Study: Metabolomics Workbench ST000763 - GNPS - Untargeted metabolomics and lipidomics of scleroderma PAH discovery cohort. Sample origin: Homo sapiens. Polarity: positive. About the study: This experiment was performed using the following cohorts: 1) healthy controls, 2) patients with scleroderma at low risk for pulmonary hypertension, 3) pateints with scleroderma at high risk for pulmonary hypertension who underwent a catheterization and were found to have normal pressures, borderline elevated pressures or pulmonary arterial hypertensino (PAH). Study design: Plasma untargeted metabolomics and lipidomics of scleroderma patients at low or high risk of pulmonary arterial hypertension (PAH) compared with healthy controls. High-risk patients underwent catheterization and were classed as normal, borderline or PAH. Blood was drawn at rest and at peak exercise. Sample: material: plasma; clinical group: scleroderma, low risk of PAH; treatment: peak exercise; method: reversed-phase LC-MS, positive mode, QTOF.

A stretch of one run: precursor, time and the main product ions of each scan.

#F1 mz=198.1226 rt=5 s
84.0776=8 85.0382=10 88.1124=6
98.9729=25 113.0301=13 114.0255=100
115.0855=4 127.0807=20 139.0342=4
139.0786=11 153.0579=4 156.0703=89
156.1093=11 181.0901=4 181.1172=8

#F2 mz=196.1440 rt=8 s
69.9602=15 71.9387=9 73.0273=9
84.0803=7 95.0200=4 112.0461=44
113.9458=100 123.0819=5 131.9576=5
137.0277=5 137.0633=4 137.0999=5
151.0940=5 154.0534=9 154.0913=54
154.9698=99 179.0900=14 179.1212=5

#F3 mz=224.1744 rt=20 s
88.1090=27 93.0658=22 123.0506=30
140.0743=21 140.1111=19 149.0154=56
150.0198=100 164.1115=31 165.0484=30
165.0966=17 182.0833=27 182.1214=59
189.0679=32 206.0732=17 207.0564=17
207.0751=26 207.1145=16 207.1516=21

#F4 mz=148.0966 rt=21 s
88.0731=100 100.0713=19 130.0821=6

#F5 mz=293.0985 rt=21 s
112.8964=36 114.8917=8 125.9378=10
128.9537=25 135.0037=12 150.9759=32
192.1136=15 203.0519=8 211.0148=10
211.0360=11 219.1028=6 233.0328=7
233.0732=14 233.1255=35 234.0657=48
239.8582=7 276.1529=19 293.0955=100

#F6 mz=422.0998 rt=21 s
112.8949=20 114.8925=24 123.9395=16
139.9141=38 141.9138=16 176.0081=23
176.0659=17 254.8541=23 257.9624=100
258.0314=26 262.9256=23 272.0219=14
276.9011=21 278.8979=15 286.0264=38
339.9476=15 359.0977=23 387.2043=25

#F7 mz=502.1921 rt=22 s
112.8964=5 136.9389=8 138.9374=5
139.9143=8 218.9419=5 236.9213=5
260.9258=13 268.9946=8 276.9005=6
292.8743=5 319.8837=6 321.8974=6
404.0404=7 419.8442=5 420.0418=9
438.9252=9 466.0437=5 502.1942=100

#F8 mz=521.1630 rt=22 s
186.9967=4 268.9967=4 274.9803=3
275.0664=34 291.0361=3 291.0504=4
299.0074=4 345.1165=3 357.0728=12
438.9393=4 439.0662=32 439.1317=4
439.2133=3 461.0007=4 461.0328=4
461.2017=5 504.3062=11 521.1646=100

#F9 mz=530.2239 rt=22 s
276.9021=2 280.8922=3 284.0459=2
308.0163=2 343.1107=3 358.0794=2
366.0671=4 387.0744=5 388.0837=11
445.0344=2 447.9581=2 448.0079=2
469.0690=5 469.9834=4 470.0820=16
513.2753=3 528.5325=2 530.2250=100

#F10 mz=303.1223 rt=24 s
136.9399=2 138.9378=10 159.0439=11
195.0667=3 207.0647=31 220.9421=4
275.1300=4 285.1147=2 303.1210=100

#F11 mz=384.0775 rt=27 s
59.0525=14 88.1136=32 117.0909=10
161.1363=11 190.0803=8 196.1346=9
206.0592=18 217.0054=16 233.9889=9
236.0157=12 247.1471=9 289.1876=21
320.1383=41 349.2429=35 366.0722=14
366.2569=13 367.1823=10 367.2661=100

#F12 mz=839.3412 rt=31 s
425.1361=42 453.1670=100 839.3383=15

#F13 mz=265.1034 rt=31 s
72.0458=32 100.0762=81 133.0641=4
248.0813=10 265.1044=100

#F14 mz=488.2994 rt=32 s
74.0979=22 102.1280=10 119.0841=1
415.2079=2 486.7604=1 488.2994=100

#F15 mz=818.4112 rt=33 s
119.0853=11 281.1383=7 387.1804=32
404.2061=19 415.2107=100 432.2368=48
818.4083=24

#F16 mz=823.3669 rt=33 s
409.1614=22 437.1922=100 823.3670=29

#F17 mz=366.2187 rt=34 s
88.1152=6 102.1292=100 267.1012=5
279.0938=13 349.2489=7

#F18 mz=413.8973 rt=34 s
88.1148=100 100.1082=9 102.1301=42
119.0888=21 120.0890=7 123.0848=14
153.1275=12 203.1077=13 223.0437=9
327.0142=23 343.2572=18 361.2704=24
397.2444=38

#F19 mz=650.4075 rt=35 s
119.0851=10 135.0807=3 219.1740=52
236.1390=3 236.2000=2 281.1401=5
415.2112=53 432.2403=29 437.1936=12
650.4058=100

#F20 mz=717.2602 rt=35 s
286.1435=13 415.2126=7 437.1952=16
453.1680=100 477.1339=12 700.3490=4
717.2662=6

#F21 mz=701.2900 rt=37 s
286.1432=32 287.0858=9 287.1469=22
437.1935=100 701.2911=23

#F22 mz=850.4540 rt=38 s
119.0855=17 120.0894=10 282.1424=4
415.2112=32 416.2156=78 417.2170=100
418.2204=68 419.2234=25 432.2365=16
433.2402=39 434.2447=55 435.2466=40
436.2497=19 437.1953=8 438.1973=4
850.4531=99

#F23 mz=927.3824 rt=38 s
453.1597=7 513.1797=100 867.3623=16
927.3818=52

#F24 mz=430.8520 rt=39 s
105.0712=6 119.0852=14 133.0639=100
135.0797=6 151.0766=6 177.1320=5
263.1279=5 264.1325=8 279.1205=19
297.1341=72 395.2997=11 396.1945=8
413.1897=12 413.2997=5 413.3126=10
414.2017=22 415.2138=18

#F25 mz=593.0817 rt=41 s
116.0534=6 327.0088=26 329.0059=100
593.0833=32

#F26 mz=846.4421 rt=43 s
119.0851=13 135.0801=6 281.1382=13
295.1173=5 397.2007=5 415.2097=100
432.2365=43 846.4400=14

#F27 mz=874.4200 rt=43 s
119.0855=10 415.2106=51 432.2388=12
443.2052=59 460.2662=100

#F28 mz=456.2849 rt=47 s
59.0632=3 88.1133=50 89.0599=2
119.0858=3 177.1135=2 327.2051=4
375.3248=6 385.3086=4 393.3346=2
403.3204=12 421.3311=15 439.2422=3
439.3318=25 456.2821=100

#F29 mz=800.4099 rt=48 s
119.0851=9 281.1381=6 313.1199=12
369.1823=59 386.2101=36 415.2121=100
432.2379=29 800.4102=33

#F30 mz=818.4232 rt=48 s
119.0862=5 251.1273=4 331.1292=8
387.1919=100 404.2178=32 415.2112=48
416.2146=6 417.2196=6 432.2370=16
765.3383=4 818.4251=41

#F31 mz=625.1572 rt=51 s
210.9546=7 343.0605=11 357.0164=2
477.1332=51 491.0867=11 625.1578=100

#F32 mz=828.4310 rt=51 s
119.0860=13 263.1288=17 397.2018=90
414.2281=100 415.2115=22 432.2379=11
828.4313=30

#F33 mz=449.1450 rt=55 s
260.9924=6 337.0239=34 393.0868=84
431.3463=8 449.1517=100

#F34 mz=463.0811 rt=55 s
59.0634=8 88.1130=46 148.0247=16
211.9637=5 298.0616=37 358.9784=83
375.9827=100 399.3196=5 403.1193=6
403.2139=5 418.2176=9 421.9110=16
422.1800=10 427.3142=7 433.1958=5
445.3319=12

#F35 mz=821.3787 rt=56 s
407.1849=100 437.1939=92 821.3903=51

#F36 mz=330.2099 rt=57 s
91.0557=68 149.0233=100 205.0860=36
239.0700=6 313.1437=63 330.2108=8

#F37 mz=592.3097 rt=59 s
88.1131=100 133.0888=5 257.2440=5
371.1670=7 407.2052=10 412.1609=9
488.1385=6 495.3904=28 512.4158=88
512.4586=6 532.2713=7 532.3195=6
556.4488=11 574.3714=6 574.4376=10
575.2507=13 575.2720=18 590.4457=7

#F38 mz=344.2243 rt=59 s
98.9846=11 152.0632=5 153.0694=5
163.0734=5 164.0777=6 174.9913=9
215.0273=6 233.0381=5 250.9986=10
295.2242=4 327.0066=25 327.0765=100
327.2036=5 344.2242=83

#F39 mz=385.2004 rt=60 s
133.0648=100 235.1329=10 251.1277=50
265.1492=14 332.2651=7 350.2778=5
367.1911=9 368.2682=4 368.2887=6
385.2021=25

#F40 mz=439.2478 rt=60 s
111.0413=6 119.0849=100 133.0636=16
261.1122=65 263.1306=6 305.1761=5
319.1484=5 338.2113=4 403.3255=6
421.3291=9 422.3515=7 439.2495=100

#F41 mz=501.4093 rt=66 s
59.0615=3 88.1124=34 102.1298=2
119.0878=2 286.2186=2 360.2569=5
380.1550=2 414.3048=4 415.2158=3
419.1786=5 419.2053=2 448.3599=2
465.3682=1 483.2737=6 484.2540=2
484.3540=2 501.4046=100

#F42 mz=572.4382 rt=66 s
116.0530=8 133.0849=3 211.9610=4
358.9789=70 359.9830=19 360.9777=85
361.9803=21 415.2568=5 423.9053=7
537.4267=3 555.4111=16 572.4305=100

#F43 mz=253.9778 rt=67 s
88.0228=6 116.0530=13 135.9999=7
148.0244=15 179.9721=19 211.9451=7
212.9518=100 230.9637=7 240.9578=4
253.9791=43

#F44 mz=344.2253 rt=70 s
98.9826=9 135.0455=4 152.0603=4
159.1142=6 174.9894=12 250.9983=11
309.2837=6 327.0054=25 327.0777=91
327.2600=6 327.2919=5 344.2240=100

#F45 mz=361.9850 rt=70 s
59.9931=12 88.0226=34 90.0180=4
116.0531=90 117.0558=5 118.0482=9
361.9837=100

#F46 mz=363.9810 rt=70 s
59.9916=5 88.0219=12 90.0181=5
116.0528=32 117.0551=3 118.0480=15
331.0019=1 363.9811=100

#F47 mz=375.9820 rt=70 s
116.0520=9 148.0242=31 211.9615=4
327.0061=4 358.9797=100 375.9808=84

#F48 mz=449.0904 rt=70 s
88.1133=100 361.9864=10 449.0897=40

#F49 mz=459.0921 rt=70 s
100.1121=22 116.0528=19 310.0606=16
359.9859=100 450.3115=7 459.0940=29

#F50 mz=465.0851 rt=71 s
88.1135=42 102.1278=9 116.0531=8
148.0257=12 298.0575=8 300.0570=28
360.9768=71 377.9792=100 405.1670=39
423.9028=67 429.3342=5 447.3355=6
448.1722=5 465.0837=80

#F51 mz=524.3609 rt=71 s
85.1026=1 89.0605=3 121.0650=2
133.0853=5 165.0917=2 175.0951=2
177.1127=3 221.1404=2 247.2058=4
265.1631=1 291.2325=6 451.1547=2
452.7804=7 489.3567=2 507.2543=2
515.8475=27 516.3467=4 524.3577=100

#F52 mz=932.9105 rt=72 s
358.9803=47 360.9777=67 362.9737=10
569.9385=12 571.9333=100 572.9377=5
573.9303=70 932.9136=17

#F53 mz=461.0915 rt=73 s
88.0223=5 100.1128=23 102.1288=54
116.0536=18 133.0651=26 134.0682=17
231.1026=6 249.1131=30 250.1157=33
292.1653=7 309.1715=9 310.1704=13
312.0577=15 361.9863=100 379.1572=5
416.2111=8 426.2421=14 461.0909=46

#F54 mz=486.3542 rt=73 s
59.0622=4 88.1142=33 123.1174=3
335.1887=3 375.2878=3 387.3470=2
391.3648=6 397.3575=6 405.3752=26
410.3080=5 415.3544=28 419.3195=3
423.3557=3 433.3662=33 451.3763=20
469.2585=4 469.3866=31 486.3575=100

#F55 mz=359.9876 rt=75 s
59.9931=9 88.0231=27 116.0534=70
359.9868=100

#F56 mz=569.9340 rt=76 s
116.0529=4 184.0733=18 358.9800=100
552.3397=8 569.9331=53

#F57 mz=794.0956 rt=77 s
423.9062=56 646.0729=33 794.1000=100

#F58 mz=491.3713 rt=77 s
184.0733=9 213.1603=4 223.0539=11
241.0645=7 271.2085=5 319.0493=11
323.0990=4 335.1806=13 375.1119=34
387.2581=6 417.0887=9 431.1739=100
433.1236=6 455.3538=8 473.3611=13
491.3698=47

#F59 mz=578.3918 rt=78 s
184.0732=10 502.3291=7 520.3400=100
578.3913=15

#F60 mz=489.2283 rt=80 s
59.0631=26 105.0731=5 119.0837=4
119.0922=4 120.0869=3 133.0653=5
134.0677=3 135.0792=3 279.1078=4
282.1342=2 392.3594=3 415.2056=5
416.2127=16 431.1738=4 472.2796=24
472.3290=3 472.3854=3 489.2277=100

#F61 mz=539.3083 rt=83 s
104.1084=6 343.2599=4 379.2934=4
391.3625=7 407.3188=4 438.2006=11
455.1797=3 467.3778=3 468.3897=4
485.3978=4 486.3993=6 502.3309=12
503.4118=20 504.4134=21 509.7755=5
521.4197=47 522.4219=12 539.3137=100

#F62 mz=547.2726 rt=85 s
89.0607=4 104.1073=6 133.0855=9
165.0905=4 177.1122=5 184.0732=47
185.0763=12 248.2085=5 291.2317=7
292.2361=12 336.2624=5 403.2323=8
404.2351=16 529.3504=21 530.3774=100
547.2762=14

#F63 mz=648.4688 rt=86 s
89.0614=1 102.1305=1 133.0852=2
165.0898=1 177.1108=2 184.0781=1
261.2253=1 305.2509=3 349.2779=1
461.2960=1 491.2786=2 496.3445=1
534.2917=1 547.3596=1 607.3697=1
631.4399=14 646.3917=1 648.4672=100

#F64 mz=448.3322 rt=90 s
133.0835=20 221.1402=16 225.0459=14
267.1632=34 268.1664=32 313.2784=17
328.1917=15 328.2254=15 335.1678=20
340.2103=49 346.2855=14 348.7220=26
375.1072=16 389.2649=47 413.2873=41
431.1749=96 431.2101=100 439.8199=45

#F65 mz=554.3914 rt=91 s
184.0736=14 478.3309=8 496.3396=100
554.3914=14

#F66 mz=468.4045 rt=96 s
89.0605=14 133.0857=23 177.1115=13
283.1752=100 451.3633=35

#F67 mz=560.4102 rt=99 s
89.0610=1 104.1063=3 133.0855=4
165.0918=2 177.1112=2 209.1146=2
261.2224=3 305.2483=6 349.2747=3
403.2333=9 501.2377=16 543.3902=34
560.4149=100

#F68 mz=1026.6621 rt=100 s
459.2518=2 485.2603=3 492.3423=5
493.3479=4 496.3417=4 504.3537=2
518.3211=24 519.3305=3 522.3572=12
523.3574=14 524.3552=4 532.3371=3
544.3355=24 545.3438=6 560.3080=2
1013.6500=9 1013.6765=6 1026.6675=100

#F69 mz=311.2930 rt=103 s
69.0730=8 83.0899=7 84.0849=5
109.1034=11 111.1151=5 121.1048=5
123.1159=10 137.1369=6 149.1312=17
151.1479=17 165.1568=5 184.0767=10
185.0793=7 191.1818=7 233.2241=6
281.1581=21 294.1777=6 311.2949=100

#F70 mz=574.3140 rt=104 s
119.0861=29 289.1476=6 421.2054=18
423.2197=14 539.2833=4 557.2932=100

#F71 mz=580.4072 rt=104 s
184.0733=10 504.3450=7 522.3550=100
580.4075=16

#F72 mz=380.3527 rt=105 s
89.0614=18 133.0858=20 151.0965=5
177.1120=7 195.1227=100 363.3110=72

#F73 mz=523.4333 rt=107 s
86.0983=4 104.1083=25 105.1114=8
125.0005=7 184.0737=100 185.0766=34
340.2920=7 505.3484=69 521.6903=5

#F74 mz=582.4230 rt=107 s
184.0744=6 506.3471=5 523.3607=20
524.3597=100 547.4398=5 552.3236=5
565.4399=5 582.4258=51
